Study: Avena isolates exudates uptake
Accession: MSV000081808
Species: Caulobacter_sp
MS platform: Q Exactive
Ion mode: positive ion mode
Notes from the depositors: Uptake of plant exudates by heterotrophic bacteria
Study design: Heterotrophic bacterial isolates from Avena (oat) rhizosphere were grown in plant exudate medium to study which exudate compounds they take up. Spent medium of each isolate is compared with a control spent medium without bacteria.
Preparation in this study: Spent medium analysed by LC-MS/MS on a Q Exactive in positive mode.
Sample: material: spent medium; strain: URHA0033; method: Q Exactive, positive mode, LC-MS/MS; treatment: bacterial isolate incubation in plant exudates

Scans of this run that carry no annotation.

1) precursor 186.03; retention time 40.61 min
    163.019  100
    181.029  98
    88.022  56
    83.086  13

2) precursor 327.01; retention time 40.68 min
    98.985  100
    174.993  44
    251.002  14

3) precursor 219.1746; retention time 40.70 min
    219.175  100
    141.001  8
    177.092  4
    85.029  2
    203.143  2
    66.980  2
    51.027  1

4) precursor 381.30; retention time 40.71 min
    381.299  100
    128.954  11
    340.884  6
    61.958  2
    83.096  2

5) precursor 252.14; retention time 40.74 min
    98.985  100
    104.108  34
    241.990  7
    132.102  6
    59.050  5

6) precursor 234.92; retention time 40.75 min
    128.954  100
    144.994  13

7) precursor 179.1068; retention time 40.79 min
    179.107  100
    57.035  32
    151.076  16
    88.023  12

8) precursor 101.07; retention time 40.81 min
    59.062  100
    83.087  17
    55.055  10
    101.072  7
    74.098  4

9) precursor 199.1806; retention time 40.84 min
    74.097  100
    199.182  81
    69.071  34
    111.118  33
    100.077  28

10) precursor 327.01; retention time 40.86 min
    98.985  100
    174.993  52
    251.001  20

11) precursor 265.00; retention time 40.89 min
    241.989  100
    223.978  30
    256.004  16
    127.917  8
    57.032  7
    58.085  7

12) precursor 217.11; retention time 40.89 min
    217.107  100
    155.071  45
    173.082  36
    111.045  21
    101.061  5
    84.929  4
    63.943  4

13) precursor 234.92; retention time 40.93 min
    128.954  100
    144.994  9

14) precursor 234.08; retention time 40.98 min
    128.954  100
    234.077  34
    144.994  21

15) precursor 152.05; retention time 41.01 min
    152.048  100
    59.074  20
    58.066  14
    111.080  1
    65.907  1

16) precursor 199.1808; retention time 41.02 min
    74.097  100
    199.182  71
    111.118  41
    100.077  31
    69.071  23

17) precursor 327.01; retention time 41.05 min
    98.985  100
    174.993  40
    251.000  16

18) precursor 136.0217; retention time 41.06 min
    136.022  100
    94.066  12
    104.020  3
    91.055  3

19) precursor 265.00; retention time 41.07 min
    241.989  100
    223.977  31
    256.004  24
    204.994  7
    53.071  5

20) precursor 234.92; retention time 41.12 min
    128.954  100
    144.993  16

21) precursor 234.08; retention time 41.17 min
    128.954  100
    234.077  34
    144.993  24

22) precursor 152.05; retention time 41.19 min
    152.048  100
    59.074  18
    58.066  12
    89.061  3

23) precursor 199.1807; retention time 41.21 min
    74.097  100
    199.182  75
    100.077  32
    111.118  24
    69.071  24

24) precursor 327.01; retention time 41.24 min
    98.985  100
    174.993  54
    251.001  18

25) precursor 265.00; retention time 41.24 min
    241.988  100
    223.978  39
    256.004  20
    212.842  9

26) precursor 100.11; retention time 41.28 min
    59.062  100
    83.087  23
    100.113  10
    55.055  9
    60.046  4

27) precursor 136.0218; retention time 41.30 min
    136.022  100
    116.897  5
    119.059  4

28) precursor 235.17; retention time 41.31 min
    235.170  100
    128.954  84

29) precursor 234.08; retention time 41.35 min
    128.954  100
    234.077  42
    144.993  36
    112.074  5
    88.022  4

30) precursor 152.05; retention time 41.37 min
    152.048  100
    59.074  19
    58.066  11
    135.083  2

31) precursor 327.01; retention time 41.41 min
    98.985  100
    174.993  47
    251.001  19

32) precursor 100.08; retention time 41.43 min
    59.062  100
    100.077  60
    83.087  19
    55.055  6
    60.045  4

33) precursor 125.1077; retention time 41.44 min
    125.108  100
    111.021  23
    91.097  2
    70.970  2

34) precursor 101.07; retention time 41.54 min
    59.062  100
    60.046  5
    101.072  4

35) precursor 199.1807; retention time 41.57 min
    74.097  100
    199.181  68
    100.076  29
    111.118  29
    69.071  24

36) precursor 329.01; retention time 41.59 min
    98.985  100
    174.992  29
    176.990  16
    252.999  7
    251.000  6

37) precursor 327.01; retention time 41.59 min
    98.985  100
    174.993  51
    251.000  16
    212.839  4

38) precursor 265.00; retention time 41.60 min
    241.988  100
    223.977  32
    256.003  15
    51.899  7
    54.081  5

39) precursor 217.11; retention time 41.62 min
    217.107  100
    173.081  39
    155.070  34
    111.045  20
    199.098  8
    129.055  6
    98.985  5
    154.981  5

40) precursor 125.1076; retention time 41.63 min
    125.108  100
    111.021  20
    69.046  2
    72.958  2

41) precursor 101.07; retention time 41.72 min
    59.061  100
    101.072  5
    60.045  5

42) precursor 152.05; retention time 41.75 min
    152.048  100
    59.074  14
    58.066  12

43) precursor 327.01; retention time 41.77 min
    98.985  100
    174.993  39
    251.001  15

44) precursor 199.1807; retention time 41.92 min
    74.097  100
    199.181  70
    100.077  32
    111.118  29
    69.071  22

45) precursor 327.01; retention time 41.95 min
    98.985  100
    174.993  53
    251.001  16
    184.903  4

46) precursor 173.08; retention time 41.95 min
    173.080  100
    89.072  14
    155.070  7
    111.044  7
    62.093  6
    66.082  5
    52.974  4

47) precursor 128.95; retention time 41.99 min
    62.983  100
    55.055  23
    64.026  12

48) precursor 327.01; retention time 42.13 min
    98.985  100
    174.993  43
    251.001  15

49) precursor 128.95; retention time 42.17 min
    62.983  100
    83.087  56
    112.078  48
    86.097  48
    75.004  42

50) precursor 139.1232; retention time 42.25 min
    139.124  100
    83.087  27
    134.997  14
    116.987  14
    98.977  10
    90.079  6
    79.917  6
    136.037  6
    97.133  5

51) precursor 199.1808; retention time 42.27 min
    74.097  100
    199.182  68
    100.077  29
    111.118  24
    69.071  19

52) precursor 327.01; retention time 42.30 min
    98.985  100
    174.993  59
    251.001  22
    287.074  4
    86.103  4
    268.785  4

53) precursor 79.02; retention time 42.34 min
    79.022  100
    63.999  63
    61.012  19
    62.020  4

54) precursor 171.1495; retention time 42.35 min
    171.150  100
    89.072  59
    72.045  25
    83.087  7

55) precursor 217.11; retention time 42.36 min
    217.106  100
    155.070  29
    173.082  29
    111.044  6
    136.160  4

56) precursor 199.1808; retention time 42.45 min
    74.097  100
    199.181  71
    100.077  30
    111.118  23
    69.071  20

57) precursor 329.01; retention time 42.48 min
    98.985  100
    174.992  28
    176.990  14
    252.998  11

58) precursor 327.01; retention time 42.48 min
    98.985  100
    174.993  49
    251.001  20

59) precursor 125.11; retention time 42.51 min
    125.108  100
    111.021  18

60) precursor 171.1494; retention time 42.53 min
    171.150  100
    89.072  54
    72.045  22
    83.086  6

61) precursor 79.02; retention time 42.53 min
    79.022  100
    63.999  73
    61.012  24
    62.020  3

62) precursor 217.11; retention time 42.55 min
    217.106  100
    173.081  32
    155.071  23
    111.045  9
    129.056  6

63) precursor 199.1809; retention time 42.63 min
    74.097  100
    199.182  70
    100.077  30
    111.118  27
    69.071  18

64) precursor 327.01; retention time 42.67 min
    98.985  100
    174.993  35
    251.001  19

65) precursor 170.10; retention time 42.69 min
    170.097  100
    89.072  94
    72.045  34
    83.086  5

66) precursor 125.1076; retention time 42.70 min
    125.108  100
    111.021  49
    72.105  4
    54.040  4

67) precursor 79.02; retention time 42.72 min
    79.022  100
    63.999  70
    61.012  20
    62.020  6

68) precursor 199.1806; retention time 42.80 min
    74.097  100
    199.181  70
    100.077  30
    111.118  26
    69.071  19
    83.087  4

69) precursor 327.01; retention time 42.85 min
    98.985  100
    174.993  57
    251.000  17
    172.796  5
    151.957  4

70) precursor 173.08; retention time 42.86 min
    173.079  100
    89.072  10
    155.071  6
    105.119  5
    71.035  5
    105.003  4
    59.036  3

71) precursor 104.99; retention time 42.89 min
    60.082  100
    84.941  19
    50.049  17

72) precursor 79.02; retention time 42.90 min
    79.022  100
    63.999  79
    61.012  26
    62.020  7

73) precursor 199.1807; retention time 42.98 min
    74.097  100
    199.181  68
    111.117  28
    100.077  25
    69.071  19
